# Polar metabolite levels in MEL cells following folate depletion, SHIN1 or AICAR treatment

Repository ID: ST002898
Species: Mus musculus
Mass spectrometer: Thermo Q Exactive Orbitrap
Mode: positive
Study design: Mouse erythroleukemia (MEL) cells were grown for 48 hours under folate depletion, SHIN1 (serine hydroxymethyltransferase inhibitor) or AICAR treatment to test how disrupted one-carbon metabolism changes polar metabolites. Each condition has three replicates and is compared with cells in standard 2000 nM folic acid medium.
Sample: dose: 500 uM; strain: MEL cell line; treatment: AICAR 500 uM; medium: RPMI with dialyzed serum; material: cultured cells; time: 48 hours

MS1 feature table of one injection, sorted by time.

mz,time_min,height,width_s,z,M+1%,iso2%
227.103,2.75,4.5e5,7,-,-,-
842.663,2.75,3.5e5,7,-,-,-
156.139,2.75,3.4e5,7,-,-,-
716.559,2.75,3.0e5,7,-,-,-
360.104,2.75,2.6e5,7,-,-,-
168.123,2.77,2.4e6,14,-,-,-
172.074,2.77,1.3e6,11,-,-,-
121.040,2.77,1.0e6,11,-,-,-
760.616,2.77,4.8e5,6,-,-,-
198.088,2.77,4.5e5,20,-,-,-
790.623,2.77,4.1e5,23,-,-,-
757.557,2.77,3.7e5,17,-,-,-
332.109,2.77,3.5e5,13,-,-,-
807.573,2.77,3.4e5,14,-,-,-
348.327,2.77,3.1e5,11,-,-,-
770.569,2.77,2.8e5,7,-,-,-
721.559,2.77,2.7e5,7,-,-,-
157.097,2.80,2.2e6,14,-,-,-
228.087,2.80,2.0e6,27,-,-,-
153.066,2.80,1.4e6,13,-,-,-
231.048,2.80,1.1e6,11,-,-,-
119.079,2.80,9.7e5,10,-,-,-
87.052,2.80,8.0e5,11,-,-,-
193.058,2.80,6.7e5,11,-,-,-
740.523,2.80,6.4e5,20,-,-,-
208.082,2.80,4.4e5,9,-,-,-
214.083,2.80,4.2e5,21,-,-,-
206.103,2.80,4.2e5,11,-,-,-
266.114,2.80,4.2e5,19,-,-,-
282.109,2.80,4.1e5,9,-,-,-
205.082,2.80,3.9e5,14,-,-,-
798.636,2.80,3.4e5,10,-,-,-
243.061,2.80,3.4e5,16,-,-,-
199.108,2.80,3.1e5,11,-,-,-
312.326,2.80,2.8e5,21,-,-,-
323.161,2.80,2.6e5,9,-,-,-
191.055,2.82,1.7e6,11,-,-,-
396.114,2.82,1.7e6,16,1,11,-
130.086,2.82,1.6e6,21,-,-,-
228.098,2.82,1.1e6,27,-,-,-
259.043,2.82,1.1e6,11,1,3,-
131.082,2.82,8.6e5,11,-,-,-
330.066,2.82,8.1e5,8,1,6,-
184.024,2.82,7.3e5,16,-,-,-
230.085,2.82,6.4e5,16,-,-,-
240.051,2.82,6.3e5,13,-,-,-
129.066,2.82,5.9e5,9,-,-,-
207.050,2.82,5.2e5,10,-,-,-
786.658,2.82,4.8e5,20,-,-,-
182.045,2.82,4.8e5,13,-,-,-
227.067,2.82,4.5e5,33,-,-,-
209.066,2.82,4.2e5,10,-,-,-
189.040,2.82,3.9e5,6,-,-,-
305.098,2.82,3.9e5,28,-,-,-
794.604,2.82,3.9e5,21,1,80,-
433.107,2.82,3.7e5,13,-,-,-
74.060,2.82,3.6e5,11,-,-,-
338.109,2.82,3.4e5,36,-,-,-
174.040,2.82,3.4e5,7,-,-,-
379.087,2.82,3.4e5,9,-,-,-
309.128,2.82,3.2e5,6,-,-,-
788.672,2.82,3.2e5,7,-,-,-
329.070,2.82,3.1e5,7,-,-,-
299.105,2.82,3.0e5,9,-,-,-
269.076,2.82,3.0e5,17,-,-,-
347.109,2.82,3.0e5,11,-,-,-
355.064,2.82,2.8e5,14,-,-,-
251.124,2.82,2.7e5,13,-,-,-
267.091,2.82,2.7e5,13,-,-,-
152.035,2.82,2.7e5,7,-,-,-
442.137,2.82,2.7e5,4,-,-,-
351.104,2.82,2.7e5,9,-,-,-
384.114,2.82,2.6e5,10,-,-,-
280.043,2.82,2.5e5,4,-,-,-
310.065,2.82,2.5e5,7,-,-,-
324.093,2.82,3.3e5,23,-,-,-
274.056,2.82,2.6e5,13,-,-,-
223.093,2.84,1.6e6,16,-,-,-
159.029,2.84,7.9e5,10,-,-,-
226.035,2.84,6.5e5,11,-,-,-
247.045,2.84,5.3e5,16,-,-,-
203.067,2.84,4.7e5,17,-,-,-
439.137,2.84,4.5e5,7,1,19,8
140.071,2.84,3.8e5,14,-,-,-
202.108,2.84,3.3e5,11,-,-,-
270.072,2.84,2.6e5,10,-,-,-
219.050,2.87,2.4e6,10,-,-,-
266.087,2.87,2.4e6,18,-,-,-
111.055,2.87,1.8e6,11,-,-,-
288.083,2.87,1.5e6,14,1,15,-
145.061,2.87,1.4e6,10,-,-,-
154.050,2.87,1.2e6,20,-,-,-
162.088,2.87,9.7e5,10,-,-,-
258.061,2.87,9.0e5,15,1,3,-
235.108,2.87,4.5e5,13,-,-,-
470.132,2.87,4.3e5,10,1,12,-
279.159,2.87,4.1e5,37,-,-,-
100.039,2.87,3.8e5,7,-,-,-
334.077,2.87,3.6e5,14,-,-,-
76.039,2.87,3.4e5,6,-,-,-
354.120,2.87,3.3e5,7,-,-,-
253.082,2.87,3.2e5,7,-,-,-
197.056,2.87,3.0e5,17,-,-,-
159.077,2.87,2.9e5,9,-,-,-
251.064,2.87,2.7e5,11,-,-,-
113.071,2.87,2.5e5,9,-,-,-
290.087,2.87,8.5e5,21,1,5,-
298.097,2.89,1.8e6,13,-,-,-
242.114,2.89,1.5e6,27,-,-,-
183.040,2.89,1.4e6,26,-,-,-
156.066,2.89,1.3e6,34,-,-,-
214.119,2.89,1.2e6,24,-,-,-
351.121,2.89,9.6e5,7,-,-,-
142.050,2.89,7.9e5,39,-,-,-
210.076,2.89,6.7e5,13,-,-,-
316.084,2.89,6.1e5,9,1,7,-
308.098,2.89,5.4e5,17,-,-,-
154.098,2.89,5.4e5,11,-,-,-
213.124,2.89,5.0e5,10,-,-,-
244.022,2.89,5.0e5,19,-,-,-
327.067,2.89,4.4e5,10,-,-,-
140.034,2.89,4.0e5,20,-,-,-
350.125,2.89,4.0e5,7,-,-,-
736.576,2.89,3.8e5,20,-,-,-
256.093,2.89,3.7e5,39,-,-,-
292.029,2.89,3.6e5,9,-,-,-
261.072,2.89,3.5e5,7,-,-,-
217.099,2.89,3.0e5,7,-,-,-
358.061,2.89,2.9e5,7,-,-,-
436.138,2.89,2.8e5,7,1,16,-
305.135,2.89,2.8e5,14,-,-,-
198.076,2.89,2.7e5,6,-,-,-
440.121,2.89,2.5e5,11,-,-,-
248.077,2.92,2.2e6,21,1,21,-
202.180,2.92,2.1e6,21,-,-,-
182.093,2.92,8.8e5,17,-,-,-
322.113,2.92,5.8e5,26,-,-,-
97.076,2.92,4.7e5,26,-,-,-
310.113,2.92,3.8e5,20,-,-,-
285.059,2.92,3.5e5,13,-,-,-
203.103,2.92,3.3e5,34,-,-,-
91.717,2.92,2.8e5,7,-,-,-
81.394,2.92,2.7e5,10,-,-,-
265.108,2.92,6.7e5,8,-,-,-
283.110,2.92,3.6e5,7,-,-,-
179.043,2.94,1.0e6,13,-,-,-
199.079,2.94,8.5e5,14,-,-,-
285.089,2.94,6.3e5,7,-,-,-
217.071,2.94,5.6e5,14,-,-,-
190.108,2.94,4.4e5,49,-,-,-
311.269,2.94,3.5e5,21,-,-,-
335.109,2.94,3.0e5,14,-,-,-
223.064,2.94,2.8e5,11,-,-,-
788.672,2.94,2.7e5,11,-,-,-
437.122,2.94,6.2e5,7,1,15,7
329.098,2.94,5.8e5,17,1,7,-
107.024,2.96,2.1e6,13,-,-,-
273.108,2.96,1.9e6,23,-,-,-
352.105,2.96,1.5e6,9,1,12,-
166.061,2.96,1.2e6,9,-,-,-
158.058,2.96,1.1e6,11,-,-,-
244.043,2.96,1.1e6,19,-,-,-
246.061,2.96,9.6e5,20,-,-,-
252.108,2.96,8.9e5,16,-,-,-
148.051,2.96,8.2e5,11,-,-,-
239.088,2.96,6.9e5,13,-,-,-
226.046,2.96,6.6e5,21,-,-,-
233.077,2.96,6.2e5,20,-,-,-
237.048,2.96,5.2e5,20,-,-,-
351.108,2.96,4.5e5,6,-,-,-
168.077,2.96,4.5e5,23,-,-,-
347.120,2.96,3.4e5,10,-,-,-
226.180,2.96,3.3e5,26,-,-,-
760.617,2.96,3.3e5,17,-,-,-
207.038,2.96,2.6e5,10,-,-,-
315.082,2.99,1.2e6,23,-,-,-
118.050,2.99,1.2e6,17,-,-,-
158.045,2.99,8.5e5,21,-,-,-
153.030,2.99,6.7e5,13,-,-,-
379.099,2.99,3.7e5,16,-,-,-
128.107,2.99,3.7e5,34,-,-,-
704.581,2.99,3.6e5,16,-,-,-
362.108,2.99,3.1e5,24,-,-,-
314.181,2.99,3.1e5,13,-,-,-
184.097,2.99,2.7e5,7,-,-,-
161.045,3.01,9.6e5,21,-,-,-
276.072,3.01,6.8e5,21,-,-,-
285.108,3.01,4.9e5,27,-,-,-
168.066,3.01,4.1e5,29,-,-,-
288.135,3.01,3.4e5,11,-,-,-
371.090,3.01,2.9e5,9,-,-,-
443.061,3.04,2.2e6,10,-,-,-
229.046,3.04,6.6e5,19,-,-,-
235.093,3.04,5.6e5,29,-,-,-
231.061,3.04,5.4e5,24,-,-,-
224.067,3.04,5.2e5,20,-,-,-
434.111,3.04,5.0e5,13,-,-,-
273.120,3.04,4.8e5,9,-,-,-
147.067,3.04,4.5e5,9,-,-,-
577.133,3.04,4.5e5,7,-,-,-
466.137,3.04,4.4e5,10,-,-,-
213.099,3.04,3.4e5,39,-,-,-
286.104,3.04,3.4e5,21,-,-,-
183.113,3.04,3.1e5,10,-,-,-
388.087,3.04,2.8e5,20,-,-,-
276.108,3.04,2.6e5,10,-,-,-
503.133,3.04,8.1e5,7,1,30,-
442.064,3.04,6.2e5,9,-,-,-
172.061,3.06,2.4e6,29,-,-,-
143.082,3.06,1.8e6,30,-,-,-
242.064,3.06,9.1e5,20,-,-,-
288.071,3.06,8.4e5,26,-,-,-
454.136,3.06,7.5e5,9,-,-,-
109.040,3.06,5.9e5,14,-,-,-
362.072,3.06,4.9e5,20,-,-,-
460.088,3.06,4.6e5,9,-,-,-
216.070,3.06,4.3e5,23,-,-,-
459.035,3.06,4.3e5,9,1,8,-
391.085,3.06,4.1e5,23,-,-,-
116.071,3.06,3.9e5,26,-,-,-
524.143,3.06,3.7e5,10,-,-,-
541.083,3.06,3.5e5,9,-,-,-
129.066,3.06,3.4e5,17,-,-,-
465.043,3.06,3.0e5,10,-,-,-
304.103,3.06,2.9e5,17,-,-,-
257.114,3.06,2.6e5,21,-,-,-
374.072,3.06,2.6e5,10,-,-,-
263.076,3.08,1.5e6,23,1,14,-
289.056,3.08,1.4e6,17,1,14,-
229.032,3.08,1.1e6,13,-,-,-
295.114,3.08,9.6e5,16,1,5,-
201.051,3.08,8.3e5,26,-,-,-
527.154,3.08,7.4e5,9,-,-,-
135.085,3.08,5.4e5,13,-,-,-
245.066,3.08,4.9e5,23,-,-,-
241.082,3.08,4.5e5,30,-,-,-
207.050,3.08,3.4e5,7,-,-,-
444.064,3.08,3.3e5,9,1,18,-
274.104,3.08,3.2e5,11,-,-,-
244.101,3.08,2.8e5,17,-,-,-
274.112,3.08,2.5e5,13,-,-,-
367.135,3.09,5.8e5,16,1,7,-
406.028,3.09,5.6e5,13,1,30,-
311.109,3.09,5.3e5,11,-,-,-
202.071,3.11,2.0e6,27,-,-,-
239.176,3.11,1.9e6,19,1,15,-
130.050,3.11,1.3e6,29,-,-,-
264.072,3.11,8.9e5,18,-,-,-
327.054,3.11,8.8e5,10,-,-,-
509.130,3.11,8.2e5,7,-,-,-
115.050,3.11,8.0e5,20,-,-,-
170.056,3.11,7.3e5,13,-,-,-
386.129,3.11,6.4e5,13,-,-,-
426.125,3.11,6.3e5,17,-,-,-
542.080,3.11,6.2e5,10,-,-,-
235.081,3.11,5.5e5,10,-,-,-
238.083,3.11,5.3e5,31,-,-,-
170.064,3.11,5.0e5,14,-,-,-
324.129,3.11,3.7e5,10,-,-,-
317.098,3.11,3.7e5,31,-,-,-
113.023,3.11,3.6e5,24,-,-,-
372.040,3.11,3.5e5,11,-,-,-
350.108,3.11,3.5e5,24,-,-,-
321.129,3.11,3.5e5,21,-,-,-
720.553,3.11,3.3e5,7,-,-,-
226.155,3.11,3.3e5,16,-,-,-
395.130,3.11,3.2e5,4,-,-,-
256.129,3.11,3.2e5,11,-,-,-
333.006,3.11,3.0e5,7,-,-,-
424.090,3.11,2.8e5,14,-,-,-
800.616,3.11,2.6e5,11,-,-,-
540.138,3.13,1.6e6,7,1,31,4
167.093,3.13,9.4e5,11,-,-,-
287.087,3.13,9.2e5,20,-,-,-
612.158,3.13,4.8e5,9,-,-,-
539.141,3.13,4.6e5,9,-,-,-
292.066,3.13,4.4e5,13,-,-,-
140.082,3.13,4.4e5,14,-,-,-
340.124,3.13,4.2e5,11,-,-,-
304.067,3.13,3.9e5,19,-,-,-
265.103,3.13,3.9e5,11,-,-,-
309.129,3.13,3.7e5,14,-,-,-
223.069,3.13,3.5e5,14,-,-,-
297.108,3.13,3.3e5,11,-,-,-
74.060,3.13,3.3e5,13,-,-,-
381.114,3.13,2.7e5,4,-,-,-
346.077,3.13,8.3e5,19,-,-,-
134.045,3.15,2.2e6,10,-,-,-
187.108,3.15,1.3e6,16,-,-,-
286.091,3.15,3.6e5,29,-,-,-
232.101,3.15,3.1e5,19,-,-,-
334.094,3.15,2.9e5,13,-,-,-
245.113,3.18,1.8e6,21,-,-,-
272.124,3.18,1.7e6,16,1,14,-
202.091,3.18,1.4e6,19,-,-,-
277.119,3.18,1.2e6,14,1,16,-
144.982,3.18,8.4e5,17,-,-,-
291.119,3.18,7.2e5,34,-,-,-
368.119,3.18,6.9e5,18,-,-,-
233.066,3.18,5.6e5,14,-,-,-
146.981,3.18,4.8e5,16,-,-,-
428.098,3.18,4.2e5,10,-,-,-
498.146,3.18,3.8e5,10,1,11,-
227.103,3.18,3.6e5,16,-,-,-
230.114,3.18,3.4e5,20,-,-,-
339.140,3.18,3.2e5,13,-,-,-
354.147,3.18,3.2e5,6,-,-,-
374.120,3.18,3.1e5,21,-,-,-
282.109,3.18,3.0e5,13,-,-,-
229.155,3.18,2.9e5,9,-,-,-
834.600,3.18,2.9e5,9,-,-,-
528.157,3.18,2.7e5,14,-,-,-
265.111,3.18,2.7e5,17,-,-,-
724.528,3.18,2.5e5,6,-,-,-
405.119,3.18,1.2e6,11,-,-,-
299.088,3.18,8.0e5,26,-,-,-
510.090,3.18,6.1e5,11,1,14,-
509.093,3.18,3.4e5,9,-,-,-
170.093,3.20,1.9e6,17,-,-,-
259.093,3.20,1.5e6,28,-,-,-
200.072,3.20,1.0e6,13,-,-,-
419.147,3.20,7.6e5,9,1,20,-
405.132,3.20,7.5e5,7,-,-,-
97.040,3.20,6.9e5,11,-,-,-
601.102,3.20,4.6e5,20,-,-,-
325.124,3.20,4.6e5,7,-,-,-
112.039,3.20,3.8e5,29,-,-,-
84.044,3.20,3.0e5,11,-,-,-
196.108,3.20,2.7e5,10,-,-,-
214.069,3.23,2.3e6,13,-,-,-
246.097,3.23,2.1e6,24,-,-,-
390.156,3.23,1.8e6,7,-,-,-
204.087,3.23,1.2e6,29,-,-,-
114.055,3.23,1.0e6,14,-,-,-
193.084,3.23,8.6e5,13,-,-,-
248.113,3.23,8.2e5,23,-,-,-
216.087,3.23,7.7e5,39,-,-,-
318.135,3.23,7.4e5,9,-,-,-
200.103,3.23,7.3e5,29,-,-,-
161.092,3.23,5.7e5,16,-,-,-
199.108,3.23,5.6e5,20,-,-,-
148.097,3.23,5.2e5,13,-,-,-
318.042,3.23,4.6e5,10,-,-,-
188.092,3.23,4.2e5,16,-,-,-
88.039,3.23,4.0e5,21,-,-,-
124.040,3.23,3.7e5,14,-,-,-
596.146,3.23,3.4e5,19,-,-,-
148.061,3.23,3.3e5,16,-,-,-
431.080,3.23,3.1e5,13,-,-,-
147.077,3.23,2.6e5,7,-,-,-
495.126,3.23,2.0e6,9,-,-,-
295.064,3.23,1.8e6,11,-,-,-
494.130,3.23,1.1e6,9,-,-,-
374.038,3.23,4.2e5,10,1,11,-
217.087,3.25,1.2e6,10,-,-,-
340.132,3.25,6.3e5,7,-,-,-
146.081,3.25,5.3e5,13,-,-,-
272.040,3.25,5.1e5,23,-,-,-
400.153,3.25,4.2e5,10,-,-,-
236.113,3.25,3.1e5,7,-,-,-
415.118,3.25,2.8e5,17,-,-,-
391.104,3.27,1.6e6,10,-,-,-
261.061,3.27,1.1e6,15,-,-,-
484.148,3.27,7.6e5,9,1,8,6
236.077,3.27,7.5e5,19,-,-,-
306.082,3.27,7.4e5,39,1,21,-
364.105,3.27,5.4e5,14,-,-,-
142.620,3.27,5.1e5,19,-,-,-
556.169,3.27,4.7e5,7,-,-,-
496.129,3.27,3.8e5,10,-,-,-
72.044,3.27,3.7e5,13,-,-,-
192.051,3.27,3.3e5,6,-,-,-
230.103,3.27,3.3e5,17,-,-,-
247.109,3.27,3.1e5,9,-,-,-
160.024,3.27,3.1e5,10,-,-,-
413.134,3.27,2.8e5,7,-,-,-
344.082,3.27,2.6e5,4,-,-,-
384.157,3.28,1.9e6,11,-,-,-
385.141,3.28,4.5e5,7,-,-,-
383.161,3.28,4.4e5,9,-,-,-
184.108,3.30,1.8e6,14,-,-,-
386.138,3.30,1.7e6,8,1,15,-
278.104,3.30,1.5e6,10,1,12,-
398.147,3.30,1.3e6,10,1,17,-
299.105,3.30,9.9e5,7,-,-,-
198.076,3.30,8.6e5,17,-,-,-
469.184,3.30,5.8e5,7,-,-,-
455.102,3.30,5.7e5,9,-,-,-
279.135,3.30,5.6e5,14,-,-,-
414.081,3.30,5.3e5,10,-,-,-
541.206,3.30,4.6e5,7,-,-,-
511.159,3.30,3.8e5,9,-,-,-
302.135,3.30,3.2e5,26,-,-,-
219.069,3.30,3.0e5,13,-,-,-
312.136,3.30,2.7e5,10,-,-,-
212.103,3.30,2.7e5,10,-,-,-
146.165,3.30,2.6e5,11,-,-,-
453.103,3.30,1.5e6,10,-,-,-
372.108,3.30,4.8e5,10,-,-,-
359.126,3.30,3.0e5,13,-,-,-
